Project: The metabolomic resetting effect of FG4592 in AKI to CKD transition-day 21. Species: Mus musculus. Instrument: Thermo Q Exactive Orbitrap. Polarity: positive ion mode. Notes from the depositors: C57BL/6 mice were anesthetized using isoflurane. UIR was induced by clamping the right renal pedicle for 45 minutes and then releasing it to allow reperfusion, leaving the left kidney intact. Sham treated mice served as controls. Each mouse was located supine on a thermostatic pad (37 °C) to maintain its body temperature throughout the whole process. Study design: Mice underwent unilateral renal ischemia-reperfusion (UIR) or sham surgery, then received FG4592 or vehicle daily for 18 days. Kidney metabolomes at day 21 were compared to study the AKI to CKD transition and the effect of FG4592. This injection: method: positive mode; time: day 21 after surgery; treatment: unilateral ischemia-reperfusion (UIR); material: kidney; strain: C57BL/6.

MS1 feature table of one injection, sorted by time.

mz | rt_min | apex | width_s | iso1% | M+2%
313.3 | 0.52 | 8.7e5 | 4 | - | -
151.1 | 0.52 | 8.7e5 | 4 | - | -
168.0 | 0.52 | 8.2e5 | 5 | - | -
94.0 | 0.52 | 8.1e5 | 5 | - | -
184.0 | 0.52 | 6.2e5 | 6 | - | -
217.2 | 0.52 | 5.1e5 | 4 | - | -
189.0 | 0.52 | 4.1e5 | 4 | - | -
161.0 | 0.52 | 3.2e5 | 9 | - | -
92.6 | 0.52 | 2.1e5 | 4 | - | -
115.0 | 0.56 | 2.6e6 | 7 | - | -
150.0 | 0.56 | 1.9e6 | 5 | - | -
127.1 | 0.56 | 1.6e6 | 6 | - | -
102.0 | 0.56 | 9.5e5 | 8 | - | -
199.2 | 0.56 | 6.8e5 | 5 | - | -
89.5 | 0.56 | 6.5e5 | 7 | - | -
196.0 | 0.56 | 5.7e5 | 6 | - | -
143.0 | 0.56 | 5.2e5 | 10 | - | -
158.0 | 0.56 | 5.1e5 | 11 | - | -
228.0 | 0.56 | 4.1e5 | 8 | - | -
139.1 | 0.56 | 3.7e5 | 5 | - | -
198.0 | 0.56 | 2.5e5 | 7 | - | -
90.1 | 0.58 | 2.3e6 | 15 | - | -
143.0 | 0.58 | 1.9e6 | 19 | - | -
183.0 | 0.58 | 1.8e6 | 13 | - | -
84.0 | 0.58 | 1.4e6 | 39 | - | -
166.1 | 0.58 | 1.1e6 | 7 | - | -
146.1 | 0.58 | 1.1e6 | 19 | - | -
126.1 | 0.58 | 1.1e6 | 10 | - | -
110.1 | 0.58 | 1.0e6 | 23 | - | -
167.1 | 0.58 | 9.3e5 | 7 | 20 | 15
86.1 | 0.58 | 8.4e5 | 45 | - | -
90.1 | 0.58 | 8.2e5 | 47 | - | -
114.1 | 0.58 | 8.2e5 | 46 | - | -
86.1 | 0.58 | 8.0e5 | 38 | - | -
138.1 | 0.58 | 8.0e5 | 20 | - | -
99.0 | 0.58 | 7.4e5 | 7 | - | -
140.1 | 0.58 | 6.3e5 | 14 | - | -
128.0 | 0.58 | 6.1e5 | 17 | - | -
111.0 | 0.58 | 5.1e5 | 10 | - | -
195.1 | 0.58 | 5.0e5 | 7 | - | -
142.1 | 0.58 | 4.6e5 | 8 | - | -
123.0 | 0.58 | 4.0e5 | 30 | - | -
183.1 | 0.58 | 3.8e5 | 4 | - | -
204.1 | 0.58 | 3.8e5 | 13 | - | -
122.1 | 0.58 | 3.8e5 | 7 | - | -
141.1 | 0.58 | 3.4e5 | 33 | - | -
99.1 | 0.58 | 3.1e5 | 6 | - | -
181.1 | 0.58 | 2.8e5 | 4 | - | -
163.1 | 0.58 | 2.7e5 | 11 | - | -
149.0 | 0.58 | 2.7e5 | 35 | - | -
135.0 | 0.58 | 2.5e5 | 7 | - | -
196.1 | 0.58 | 2.4e5 | 8 | - | -
94.0 | 0.58 | 2.4e5 | 6 | - | -
165.1 | 0.58 | 2.2e5 | 6 | - | -
149.1 | 0.58 | 2.2e5 | 14 | - | -
396.1 | 0.58 | 2.2e5 | 13 | - | -
176.1 | 0.58 | 2.0e5 | 39 | - | -
191.1 | 0.58 | 1.6e5 | 8 | - | -
137.1 | 0.61 | 1.8e6 | 6 | - | -
116.1 | 0.61 | 1.8e6 | 35 | 11 | -
130.1 | 0.61 | 1.5e6 | 6 | - | -
136.1 | 0.61 | 1.3e6 | 6 | - | -
140.0 | 0.61 | 6.5e5 | 14 | - | -
125.1 | 0.61 | 5.0e5 | 31 | - | -
136.0 | 0.61 | 4.4e5 | 8 | - | -
88.0 | 0.61 | 4.3e5 | 37 | - | -
224.1 | 0.61 | 4.0e5 | 7 | - | -
142.1 | 0.61 | 3.6e5 | 10 | - | -
155.1 | 0.61 | 3.6e5 | 30 | - | -
139.1 | 0.61 | 3.3e5 | 8 | - | -
96.0 | 0.61 | 3.2e5 | 36 | - | -
164.1 | 0.61 | 2.2e5 | 7 | - | -
222.1 | 0.61 | 1.5e5 | 22 | - | -
128.1 | 0.63 | 2.5e6 | 6 | - | -
144.1 | 0.63 | 1.8e6 | 24 | 14 | -
128.0 | 0.63 | 6.8e5 | 8 | - | -
150.1 | 0.63 | 2.7e5 | 39 | - | -
195.1 | 0.63 | 2.7e5 | 37 | - | -
139.1 | 0.63 | 2.5e5 | 35 | - | -
162.1 | 0.63 | 1.9e5 | 16 | - | -
183.1 | 0.63 | 1.5e5 | 6 | - | -
166.1 | 0.65 | 8.7e5 | 7 | - | -
158.1 | 0.65 | 5.7e5 | 14 | - | -
99.0 | 0.65 | 5.6e5 | 36 | - | -
98.1 | 0.65 | 4.4e5 | 7 | - | -
137.1 | 0.65 | 3.0e5 | 12 | - | -
183.1 | 0.65 | 2.8e5 | 36 | - | -
165.1 | 0.65 | 1.6e5 | 35 | - | -
115.0 | 0.68 | 2.0e6 | 10 | - | -
129.1 | 0.68 | 1.6e6 | 12 | - | -
194.1 | 0.68 | 1.1e6 | 9 | - | -
136.1 | 0.68 | 1.0e6 | 36 | - | -
146.1 | 0.68 | 7.8e5 | 15 | 17 | -
120.1 | 0.68 | 7.5e5 | 43 | - | -
167.1 | 0.68 | 6.2e5 | 12 | - | -
160.0 | 0.68 | 6.1e5 | 4 | - | -
107.1 | 0.68 | 4.6e5 | 7 | - | -
125.1 | 0.68 | 3.5e5 | 6 | - | -
436.3 | 0.68 | 2.4e5 | 35 | - | -
171.1 | 0.70 | 2.4e6 | 8 | - | -
132.1 | 0.70 | 2.3e6 | 10 | 7 | -
101.1 | 0.70 | 2.0e6 | 6 | - | -
114.1 | 0.70 | 9.2e5 | 43 | - | -
168.1 | 0.70 | 2.8e5 | 22 | - | -
126.1 | 0.70 | 2.5e5 | 16 | - | -
392.3 | 0.70 | 2.3e5 | 46 | - | -
143.1 | 0.70 | 2.3e5 | 19 | - | -
188.1 | 0.70 | 1.8e5 | 24 | - | -
157.1 | 0.70 | 1.6e5 | 17 | - | -
171.1 | 0.73 | 2.4e6 | 4 | - | -
128.1 | 0.73 | 2.1e6 | 29 | - | -
177.0 | 0.73 | 1.2e6 | 43 | - | -
166.1 | 0.73 | 7.9e5 | 15 | - | -
158.1 | 0.73 | 5.3e5 | 20 | - | -
113.1 | 0.73 | 2.7e5 | 26 | - | -
217.1 | 0.73 | 1.9e5 | 9 | - | -
137.0 | 0.75 | 1.9e6 | 12 | - | -
126.1 | 0.75 | 1.1e6 | 18 | - | -
160.1 | 0.75 | 5.1e5 | 43 | - | -
237.2 | 0.75 | 4.7e5 | 17 | - | -
136.1 | 0.75 | 4.5e5 | 33 | - | -
100.1 | 0.75 | 3.2e5 | 10 | - | -
135.1 | 0.75 | 2.2e5 | 12 | - | -
108.0 | 0.75 | 1.6e5 | 40 | - | -
128.1 | 0.77 | 1.8e6 | 9 | - | -
115.0 | 0.77 | 1.4e6 | 16 | - | -
99.1 | 0.77 | 4.7e5 | 42 | - | -
137.1 | 0.77 | 3.5e5 | 7 | - | -
163.0 | 0.77 | 3.0e5 | 20 | - | -
187.1 | 0.77 | 2.8e5 | 15 | - | -
223.1 | 0.80 | 6.5e5 | 47 | - | -
152.1 | 0.80 | 4.0e5 | 9 | - | -
131.1 | 0.80 | 3.0e5 | 11 | - | -
174.1 | 0.80 | 2.5e5 | 28 | - | -
163.1 | 0.80 | 1.9e5 | 25 | - | -
132.1 | 0.82 | 2.5e6 | 12 | - | -
160.0 | 0.82 | 1.0e6 | 5 | - | -
107.1 | 0.82 | 4.7e5 | 9 | - | -
140.1 | 0.82 | 4.6e5 | 13 | - | -
83.1 | 0.82 | 4.2e5 | 8 | - | -
287.1 | 0.82 | 2.6e5 | 40 | - | -
211.1 | 0.82 | 2.2e5 | 42 | - | -
157.1 | 0.82 | 1.6e5 | 26 | - | -
143.0 | 0.85 | 1.5e6 | 5 | - | -
199.2 | 0.85 | 9.3e5 | 28 | - | -
130.1 | 0.85 | 8.6e5 | 8 | - | -
224.1 | 0.85 | 4.8e5 | 16 | - | -
128.0 | 0.85 | 4.5e5 | 27 | - | -
206.1 | 0.85 | 4.4e5 | 5 | - | -
149.1 | 0.85 | 1.8e5 | 30 | - | -
188.1 | 0.85 | 1.6e5 | 32 | - | -
136.0 | 0.87 | 5.9e5 | 34 | - | -
107.1 | 0.87 | 5.1e5 | 19 | - | -
180.1 | 0.87 | 4.3e5 | 36 | - | -
153.1 | 0.87 | 3.9e5 | 35 | - | -
93.1 | 0.87 | 3.8e5 | 40 | - | -
121.1 | 0.87 | 3.0e5 | 13 | - | -
172.2 | 0.87 | 2.7e5 | 39 | - | -
126.0 | 0.87 | 2.4e5 | 26 | - | -
162.1 | 0.87 | 2.1e5 | 29 | - | -
143.0 | 0.90 | 1.5e6 | 12 | - | -
123.1 | 0.90 | 1.3e6 | 30 | - | -
391.3 | 0.90 | 8.4e5 | 47 | - | -
166.1 | 0.90 | 6.9e5 | 9 | 20 | -
129.1 | 0.90 | 6.2e5 | 13 | - | -
146.1 | 0.90 | 5.9e5 | 9 | - | -
158.1 | 0.90 | 5.7e5 | 40 | - | -
237.2 | 0.90 | 5.5e5 | 30 | - | -
163.0 | 0.90 | 3.6e5 | 29 | - | -
167.0 | 0.90 | 3.1e5 | 43 | - | -
187.1 | 0.90 | 3.1e5 | 12 | - | -
204.1 | 0.90 | 2.2e5 | 6 | - | -
185.1 | 0.90 | 2.1e5 | 16 | - | -
180.1 | 0.90 | 1.9e5 | 6 | - | -
164.1 | 0.90 | 1.9e5 | 26 | - | -
163.1 | 0.90 | 1.8e5 | 26 | - | -
214.1 | 0.90 | 1.7e5 | 33 | - | -
157.1 | 0.90 | 1.6e5 | 16 | - | -
137.0 | 0.92 | 2.4e6 | 26 | 7 | -
124.0 | 0.92 | 1.0e6 | 39 | - | -
138.1 | 0.92 | 7.3e5 | 18 | - | -
152.1 | 0.92 | 4.1e5 | 9 | - | -
112.1 | 0.92 | 4.1e5 | 10 | - | -
179.1 | 0.92 | 2.5e5 | 26 | - | -
163.1 | 0.92 | 1.9e5 | 9 | - | -
97.0 | 0.92 | 1.5e5 | 19 | - | -
171.1 | 0.95 | 2.5e6 | 22 | - | -
166.1 | 0.95 | 6.4e5 | 20 | - | -
167.1 | 0.95 | 5.8e5 | 24 | - | -
167.1 | 0.95 | 2.1e5 | 27 | - | -
108.0 | 0.95 | 1.6e5 | 35 | - | -
111.1 | 0.97 | 8.6e5 | 16 | - | -
140.1 | 0.97 | 4.7e5 | 6 | - | -
131.1 | 0.97 | 3.2e5 | 6 | - | -
156.1 | 0.97 | 3.0e5 | 15 | - | -
170.1 | 0.97 | 2.4e5 | 10 | - | -
137.1 | 0.99 | 1.7e5 | 35 | - | -
126.1 | 1.02 | 9.3e5 | 14 | - | -
224.1 | 1.02 | 5.4e5 | 12 | - | -
200.2 | 1.02 | 1.5e5 | 38 | - | -
